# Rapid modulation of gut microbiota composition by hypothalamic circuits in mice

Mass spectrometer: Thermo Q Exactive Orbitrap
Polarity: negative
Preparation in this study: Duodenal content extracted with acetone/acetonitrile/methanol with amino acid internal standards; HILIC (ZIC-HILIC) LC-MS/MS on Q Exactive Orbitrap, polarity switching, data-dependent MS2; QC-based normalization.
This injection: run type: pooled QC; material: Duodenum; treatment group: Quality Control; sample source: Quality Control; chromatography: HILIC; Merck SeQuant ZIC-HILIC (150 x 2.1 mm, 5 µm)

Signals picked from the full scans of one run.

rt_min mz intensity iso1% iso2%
14.03 259.0221 3.2e4 - -
14.03 202.0729 2.8e4 - -
14.03 255.2328 2.5e4 - -
14.08 129.9770 4.6e5 - -
14.08 235.9539 3.5e5 - -
14.08 86.0001 3.2e5 - -
14.08 119.9483 2.0e5 - -
14.08 180.9740 1.9e5 - -
14.08 146.9398 1.8e5 - -
14.08 245.0891 1.4e5 - -
14.08 169.0516 1.3e5 - -
14.08 124.0086 1.3e5 - -
14.08 208.9352 1.1e5 - -
14.08 182.9811 1.0e5 - -
14.08 189.9325 8.5e4 - -
14.08 235.9265 8.0e4 - -
14.08 217.9924 8.0e4 - -
14.08 357.2510 7.6e4 - -
14.08 135.9722 7.2e4 - -
14.08 154.9294 6.1e4 - -
14.08 236.0054 4.7e4 - -
14.08 242.0522 3.8e4 - -
14.08 182.9230 2.9e4 - -
14.14 160.8431 5.3e5 - -
14.14 162.8403 5.0e5 - -
14.14 90.9810 4.4e5 - -
14.14 453.2857 7.0e4 - -
14.14 159.8798 5.8e4 - -
14.14 141.0319 5.7e4 - -
14.14 191.8562 5.3e4 - -
14.14 267.9527 5.3e4 - -
14.14 249.9424 4.7e4 - -
14.19 218.0788 2.4e5 - -
14.19 377.1317 9.5e4 - -
14.19 216.8775 5.4e4 - -
14.19 144.9246 4.2e4 - -
14.19 158.8478 4.0e4 - -
14.19 328.2368 3.5e4 - -
14.19 185.8667 3.3e4 - -
14.19 138.0320 3.1e4 - -
14.24 565.0483 1.2e5 - -
14.24 180.9008 6.4e4 - -
14.24 210.9323 6.1e4 - -
14.24 107.9951 5.4e4 - -
14.24 226.9969 5.4e4 - -
14.24 69.0095 3.6e4 - -
14.30 187.8618 5.3e5 - -
14.30 68.9958 3.6e5 - -
14.30 112.9386 2.3e5 - -
14.30 102.9578 1.5e5 - -
14.30 157.9773 1.2e5 - -
14.30 368.1944 7.5e4 - -
14.30 258.9157 7.2e4 - -
14.30 236.9536 6.0e4 - -
14.30 118.9053 5.9e4 - -
14.30 185.0131 3.7e4 - -
14.30 161.8770 3.5e4 - -
14.30 159.0617 2.7e4 - -
14.35 140.9874 4.2e5 - -
14.35 189.8589 3.3e5 - -
14.35 157.0129 1.6e5 - -
14.35 214.8805 1.5e5 - -
14.35 159.9731 9.0e4 - -
14.35 181.9387 4.7e4 - -
14.35 121.0056 4.6e4 - -
14.35 211.9142 3.6e4 - -
14.35 170.8718 3.5e4 - -
14.35 403.1381 3.2e4 - -
14.35 390.8703 2.7e4 - -
14.40 248.0888 1.4e5 - -
14.46 248.9605 9.8e4 - -
14.46 229.0043 8.8e4 - -
14.46 164.9486 6.4e4 - -
14.46 148.9713 5.9e4 - -
14.46 84.0097 4.6e4 - -
14.46 147.9641 3.9e4 - -
14.46 73.9708 3.9e4 - -
14.46 169.0630 3.4e4 - -
14.46 199.0729 3.4e4 - -
14.46 240.9111 3.2e4 - -
14.46 297.1133 3.0e4 - -
14.46 666.1636 2.6e4 - -
14.51 159.0675 5.1e4 - -
14.51 190.0552 4.0e4 - -
14.51 112.0417 3.8e4 - -
14.51 222.0271 3.7e4 - -
14.51 271.2277 3.3e4 - -
14.56 73.0296 6.1e4 - -
14.56 158.0470 4.7e4 - -
14.56 310.9319 3.9e4 - -
14.56 229.1559 3.9e4 - -
14.56 243.0099 3.5e4 - -
14.62 218.0360 2.7e5 - -
14.62 296.0517 2.3e5 - -
14.62 274.0694 1.2e5 - -
14.62 479.1172 1.0e5 - -
14.62 220.0328 8.2e4 - -
14.67 411.1304 6.3e5 10 -
14.67 122.9865 1.3e5 - -
14.67 594.1967 1.3e5 - -
14.67 428.1205 7.9e4 - -
14.67 202.1095 2.3e4 - -
14.72 280.0355 9.6e4 - -
14.72 174.0418 6.7e4 - -
14.72 401.1016 4.9e4 - -
14.72 373.9945 3.4e4 - -
14.72 186.0783 3.3e4 - -
14.78 91.0278 4.1e5 - -
14.78 451.2702 2.6e4 - -
14.83 267.1460 2.3e5 - -
14.83 91.0147 9.0e4 - -
14.83 167.0472 3.1e4 - -
14.89 245.0545 3.1e5 - -
14.89 320.1732 4.7e4 - -
14.94 160.8431 2.3e5 - -
14.94 248.9220 1.8e5 - -
14.94 354.1788 1.5e5 - -
14.94 329.2197 8.2e4 - -
14.94 126.0210 6.8e4 - -
14.94 82.9466 4.3e4 - -
14.94 115.0162 3.8e4 - -
14.94 69.0095 3.7e4 - -
14.99 90.9812 4.0e5 - -
14.99 280.0260 4.0e5 - -
14.99 68.9958 3.4e5 - -
14.99 90.9938 1.1e5 - -
14.99 348.0143 7.6e4 - -
14.99 267.9525 4.8e4 - -
14.99 68.9942 4.4e4 - -
14.99 188.9825 4.2e4 - -
15.05 98.9568 6.9e5 - -
15.05 195.9277 6.5e5 - -
15.05 196.9319 6.3e5 - -
15.05 75.0090 4.9e5 - -
15.05 164.9485 4.1e5 - -
15.05 314.8766 3.8e5 - -
15.05 97.9605 1.6e5 - -
15.05 182.9829 1.2e5 - -
15.05 117.0571 4.8e4 - -
15.05 141.0207 3.3e4 - -
15.05 183.0557 2.9e4 - -
15.10 174.9383 5.5e5 - -
15.10 336.8588 1.5e5 - -
15.10 218.9058 1.0e5 - -
15.10 232.8836 9.5e4 - -
15.10 92.0351 6.1e4 - -
15.10 297.1133 3.6e4 - -
15.10 145.0154 3.2e4 - -
15.10 327.0950 2.8e4 - -
15.15 237.8883 2.5e5 - -
15.15 232.9314 2.0e5 - -
15.15 124.9852 1.3e5 - -
15.15 229.9376 9.1e4 - -
15.15 194.0830 6.4e4 - -
15.15 127.0527 3.8e4 - -
15.15 186.9345 3.8e4 - -
15.21 148.0449 6.2e5 - -
15.21 164.0727 6.0e5 - -
15.21 115.0050 5.9e5 - -
15.21 161.0466 5.2e5 - -
15.21 132.8691 4.6e5 - -
15.21 193.0361 4.1e5 - -
15.21 218.9655 4.0e5 - -
15.21 146.0294 3.9e5 - -
15.21 179.0571 3.5e5 - -
15.21 131.0362 3.2e5 - -
15.21 149.0471 3.2e5 - -
15.21 219.0150 3.1e5 - -
15.21 129.0207 2.9e5 - -
15.21 123.0628 2.9e5 - -
15.21 101.0254 2.8e5 - -
15.21 71.0139 2.8e5 - -
15.21 134.8664 2.6e5 - -
15.21 116.0729 2.5e5 - -
15.21 197.0675 2.2e5 - -
15.21 147.0310 2.1e5 - -
15.21 88.0412 2.0e5 - -
15.21 126.0321 2.0e5 - -
15.21 239.0777 2.0e5 - -
15.21 151.0624 1.6e5 - -
15.21 187.9426 1.6e5 - -
15.21 119.0362 1.5e5 - -
15.21 113.0006 1.4e5 - -
15.21 187.0985 1.4e5 - -
15.21 136.8644 1.4e5 - -
15.21 154.9199 1.4e5 - -
15.21 145.0519 1.3e5 - -
15.21 220.9628 1.3e5 - -
15.21 292.1667 1.2e5 - -
15.21 88.0045 1.2e5 - -
15.21 172.0989 1.1e5 - -
15.21 191.0205 1.0e5 - -
15.21 73.0296 9.7e4 - -
15.21 196.8856 9.1e4 - -
15.21 159.9663 8.1e4 - -
15.21 96.0100 7.7e4 - -
15.21 144.0466 7.4e4 - -
15.21 173.0829 7.0e4 - -
15.21 181.0726 6.8e4 - -
15.21 160.0449 6.8e4 - -
15.21 119.0555 6.3e4 - -
15.21 152.9971 6.1e4 - -
15.21 103.0048 6.0e4 - -
15.21 162.0573 5.9e4 - -
15.21 190.0191 5.5e4 - -
15.21 233.9304 5.5e4 - -
15.21 270.9251 5.4e4 - -
15.21 163.0412 4.9e4 - -
15.21 216.9192 4.7e4 - -
15.21 281.2484 4.2e4 - -
15.21 178.0521 4.2e4 - -
15.21 218.1038 3.6e4 - -
15.21 390.8703 3.2e4 - -
15.21 182.9232 3.1e4 - -
15.26 173.0101 1.4e5 - -
15.26 169.0516 1.3e5 - -
15.26 72.9933 6.8e4 - -
15.26 115.0414 5.9e4 - -
15.26 120.0137 5.1e4 - -
15.26 116.9084 4.6e4 - -
15.26 447.2750 4.0e4 - -
15.26 73.9708 2.8e4 - -
15.26 184.0625 2.6e4 - -
15.32 248.9220 3.5e5 - -
15.32 181.9387 3.4e5 - -
15.32 186.9302 8.3e4 - -
15.32 192.0345 8.3e4 - -
15.32 249.9220 3.6e4 - -
15.32 134.0509 3.4e4 - -
15.32 169.0882 2.3e4 - -
15.37 102.0206 3.5e5 - -
15.37 175.0258 1.8e5 - -
15.37 380.1218 1.3e5 - -
15.37 132.0679 8.4e4 - -
15.37 164.9581 6.6e4 - -
15.37 229.1560 6.5e4 - -
15.37 199.1098 6.3e4 - -
15.37 183.0004 6.2e4 - -
15.37 176.0396 5.4e4 - -
15.37 236.0051 5.2e4 - -
15.37 213.1249 5.1e4 - -
15.37 82.9547 4.9e4 - -
15.37 190.0552 4.9e4 - -
15.37 169.0629 4.9e4 - -
15.37 311.2229 4.4e4 - -
15.37 125.0006 4.4e4 - -
15.37 153.0317 4.2e4 - -
15.37 254.9169 4.1e4 - -
15.37 306.0765 3.8e4 - -
15.37 255.0294 3.6e4 - -
15.37 162.9835 3.5e4 - -
15.37 232.9230 2.6e4 - -
15.42 91.0276 4.5e5 - -
15.42 158.0833 1.6e5 - -
15.42 182.9980 1.3e5 - -
15.42 313.2384 1.1e5 - -
15.42 136.0358 9.6e4 - -
15.42 229.0062 9.6e4 - -
15.42 107.9951 6.3e4 - -
15.42 243.0624 5.8e4 - -
15.42 243.8995 5.2e4 - -
15.42 435.2756 2.8e4 - -
15.48 325.2387 4.9e4 - -
15.53 258.1821 3.5e5 - -
15.53 83.0256 1.3e5 - -
15.53 315.2040 9.3e4 - -
15.53 359.2305 6.7e4 - -
15.53 249.9424 5.9e4 - -
15.53 180.9007 5.6e4 - -
15.53 354.1785 5.0e4 - -
15.53 130.0634 4.5e4 - -
15.53 328.2366 3.6e4 - -
15.53 160.0415 3.3e4 - -
15.53 451.2707 3.1e4 - -
15.53 167.0472 2.8e4 - -
15.58 75.0090 4.8e5 - -
15.58 142.0521 3.4e5 - -
15.58 116.0367 3.0e5 - -
15.58 144.0314 1.9e5 - -
15.58 286.1883 9.7e4 - -
15.58 125.0257 9.3e4 - -
15.58 192.0675 8.8e4 - -
15.58 185.0575 6.0e4 - -
15.58 129.0332 5.4e4 - -
15.58 114.0573 3.8e4 - -
15.58 215.1404 3.6e4 - -
15.58 136.0295 3.5e4 - -
15.58 197.9126 3.4e4 - -
15.58 199.0730 3.1e4 - -
15.58 142.9829 2.2e4 - -
15.64 148.0450 1.6e5 - -
15.64 229.0047 1.2e5 - -
15.64 194.1042 8.0e4 - -
15.64 258.9156 6.4e4 - -
15.64 248.9604 5.3e4 - -
15.64 186.8984 4.8e4 - -
15.64 227.1408 4.5e4 - -
15.64 144.9930 4.2e4 - -
15.64 118.9053 3.9e4 - -
15.64 226.9967 3.5e4 - -
15.64 218.1038 3.3e4 - -
15.64 283.2641 3.0e4 - -
15.64 211.9140 2.7e4 - -
15.69 214.8806 7.1e5 - -
15.69 159.8797 2.2e5 - -
15.69 216.8774 1.8e5 - -
15.69 185.8666 1.7e5 - -
15.69 161.8769 1.3e5 - -
15.69 63.9926 9.1e4 - -
15.69 141.8690 9.0e4 - -
15.69 170.8719 5.6e4 - -
15.69 183.0053 5.3e4 - -
15.69 104.9551 4.2e4 - -
15.69 188.9338 3.4e4 - -
15.74 191.8560 2.1e5 - -
15.74 226.9666 8.5e4 - -
15.74 175.9697 6.9e4 - -
15.74 381.1896 6.2e4 - -
15.74 143.8661 5.2e4 - -
15.74 137.0467 4.9e4 - -
15.74 209.9495 4.1e4 - -
15.74 232.9361 3.2e4 - -
15.80 253.1305 2.5e5 - -
15.80 182.9962 1.0e5 - -
15.80 241.8992 9.2e4 - -
15.80 192.9596 5.0e4 - -
15.80 210.9322 3.6e4 - -
15.80 115.0162 3.6e4 - -
15.85 130.9850 4.7e4 - -
15.85 450.2857 3.2e4 - -
15.91 158.9797 6.1e5 12 17
15.91 181.0377 8.4e4 - -
15.91 345.2145 6.8e4 - -
15.91 197.8905 5.7e4 - -
15.91 141.0319 5.3e4 - -
15.91 271.2277 5.0e4 - -
15.91 359.2302 4.1e4 - -
15.91 118.0062 3.7e4 - -
15.91 143.0724 3.6e4 - -
15.91 281.2485 2.7e4 - -
15.96 129.9770 4.3e5 - -
15.96 235.9539 2.5e5 - -
15.96 180.9740 1.3e5 - -
15.96 102.9578 1.0e5 - -
15.96 90.9852 7.9e4 - -
15.96 91.0193 6.0e4 - -
15.96 217.9923 4.3e4 - -
15.96 147.9641 4.2e4 - -
16.01 258.1821 3.0e5 - -
16.01 289.0676 1.2e5 - -
16.01 311.2233 5.3e4 - -
16.01 148.9508 4.7e4 - -
16.01 114.0209 4.5e4 - -
16.07 257.0715 2.4e5 - -
16.07 62.9853 4.3e4 - -
16.07 127.0527 2.4e4 - -
16.12 222.0502 4.1e5 - -
16.12 190.0397 1.9e5 - -
16.12 103.0049 3.6e4 - -
16.17 226.0697 7.9e5 - -
16.17 309.1317 5.7e5 - -
16.17 239.0401 4.5e5 - -
16.17 318.1431 3.7e5 - -
16.17 331.1139 2.9e5 - -
16.17 340.1253 2.2e5 - -
16.17 162.0713 2.0e5 - -
16.17 231.0612 1.5e5 - -
16.17 248.0512 1.4e5 - -
16.17 212.0216 1.4e5 - -
16.17 155.0605 1.1e5 - -
16.17 137.0369 9.3e4 - -
16.17 199.0509 8.3e4 - -
16.17 253.9870 7.9e4 - -
16.17 162.0779 5.5e4 - -
16.17 221.0327 5.1e4 - -
16.17 252.0393 4.3e4 - -
16.17 91.0976 4.0e4 - -
16.17 274.0214 3.9e4 - -
16.17 178.9782 3.6e4 - -
16.23 290.0371 7.2e4 - -
16.23 84.9437 4.6e4 - -
16.23 112.0418 4.5e4 - -
16.23 135.0462 2.8e4 - -
16.23 169.0882 2.4e4 - -
16.28 243.9569 3.2e4 - -
16.28 327.0944 3.0e4 - -
16.28 180.0535 2.7e4 - -
16.33 228.9992 1.2e5 - -
16.39 68.9958 3.5e5 - -
16.39 157.9773 1.6e5 - -
16.39 92.0107 6.7e4 - -
16.39 181.9481 5.5e4 - -
16.39 135.0520 3.8e4 - -
16.44 91.0274 3.9e5 - -
16.44 345.2147 1.1e5 - -
16.44 310.9317 3.1e4 - -
16.50 219.1104 5.6e5 - -
16.50 241.0921 4.3e5 - -
16.50 131.0838 3.9e5 - -
16.50 273.0201 2.6e5 - -
